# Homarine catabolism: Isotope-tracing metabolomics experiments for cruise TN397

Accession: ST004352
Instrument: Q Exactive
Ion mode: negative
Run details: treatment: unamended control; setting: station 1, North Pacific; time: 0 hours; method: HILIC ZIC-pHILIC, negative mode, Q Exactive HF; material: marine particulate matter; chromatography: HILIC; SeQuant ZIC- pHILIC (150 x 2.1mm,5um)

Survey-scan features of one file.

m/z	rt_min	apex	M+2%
228.0890	6.28	1.9e5	-
152.0822	6.28	1.8e5	-
93.0448	6.28	1.8e5	-
230.1048	6.28	1.8e5	-
174.0668	6.28	1.8e5	-
176.0572	6.28	1.8e5	-
110.0237	6.28	1.7e5	-
85.0396	6.28	1.7e5	-
100.0393	6.28	1.7e5	-
146.0463	6.28	1.7e5	-
156.0560	6.28	1.7e5	-
88.0029	6.28	1.6e5	-
205.0728	6.28	1.6e5	-
239.1054	6.28	1.6e5	-
158.0352	6.28	1.6e5	-
119.0351	6.28	1.5e5	-
159.0305	6.28	1.5e5	-
210.0783	6.28	1.4e5	-
229.0845	6.28	1.4e5	-
143.0355	6.28	1.4e5	-
155.0355	6.28	1.4e5	-
112.0142	6.28	1.4e5	-
211.0735	6.28	1.3e5	-
241.0845	6.28	1.3e5	-
183.0672	6.28	1.3e5	-
176.0936	6.28	1.3e5	-
187.0734	6.28	1.3e5	-
101.0345	6.28	1.3e5	-
117.0448	6.28	1.2e5	-
189.0890	6.28	1.2e5	-
227.1051	6.28	1.1e5	-
96.0444	6.28	1.1e5	-
214.1095	6.28	9.9e4	-
169.0514	6.28	9.4e4	-
176.0460	6.28	9.4e4	-
100.0029	6.28	9.1e4	-
200.0575	6.28	8.7e4	-
237.0893	6.28	7.9e4	-
85.0032	6.28	7.5e4	-
215.0937	6.28	7.3e4	-
79.0290	6.29	1.3e5	-
61.0430	6.29	6.3e4	-
336.3279	6.29	6.3e4	-
77.9685	6.29	5.4e4	-
172.0068	6.32	2.7e5	-
61.0045	6.32	8.1e4	-
61.0361	6.34	1.0e5	-
129.0548	6.34	5.5e4	-
98.9657	6.37	1.9e5	-
95.9791	6.43	5.1e5	-
98.9657	6.43	2.1e5	-
139.9372	6.43	5.5e4	-
96.9763	6.48	3.6e5	-
61.0053	6.48	6.9e4	-
199.1701	6.51	5.4e4	-
115.0026	6.51	4.7e4	-
243.0624	6.51	4.5e4	-
61.0175	6.52	4.7e5	-
117.0911	6.52	4.3e4	-
76.9869	6.54	4.0e5	-
61.0271	6.54	9.3e4	-
116.0343	6.55	7.3e4	-
85.0032	6.55	5.6e4	-
137.0540	6.55	5.2e4	-
123.8734	6.55	4.6e4	-
177.0413	6.57	4.4e4	-
112.0398	6.62	5.5e5	-
173.0827	6.62	5.2e5	-
84.0192	6.62	4.3e5	-
160.0621	6.62	4.2e5	-
225.0893	6.62	3.8e5	-
200.0939	6.62	3.5e5	-
104.0243	6.62	3.4e5	-
179.0569	6.62	3.4e5	-
184.0624	6.62	3.3e5	-
202.0731	6.62	3.3e5	-
198.0783	6.62	3.3e5	-
187.0621	6.62	2.8e5	-
164.0459	6.62	2.7e5	-
216.0890	6.62	2.7e5	-
98.0349	6.62	2.6e5	-
127.0503	6.62	2.6e5	-
151.0617	6.62	2.6e5	-
126.0663	6.62	2.5e5	-
137.0459	6.62	2.5e5	-
139.0504	6.62	2.4e5	-
190.0730	6.62	2.4e5	-
84.0273	6.62	2.4e5	-
112.0506	6.62	2.4e5	-
94.0036	6.62	2.4e5	-
94.0399	6.62	2.4e5	-
109.0509	6.62	2.2e5	-
135.0555	6.62	2.2e5	-
119.0479	6.62	2.1e5	-
140.0456	6.62	2.1e5	-
99.0553	6.62	2.1e5	-
152.0458	6.62	2.1e5	-
122.0714	6.62	2.0e5	-
199.0734	6.62	2.0e5	-
115.0503	6.62	2.0e5	-
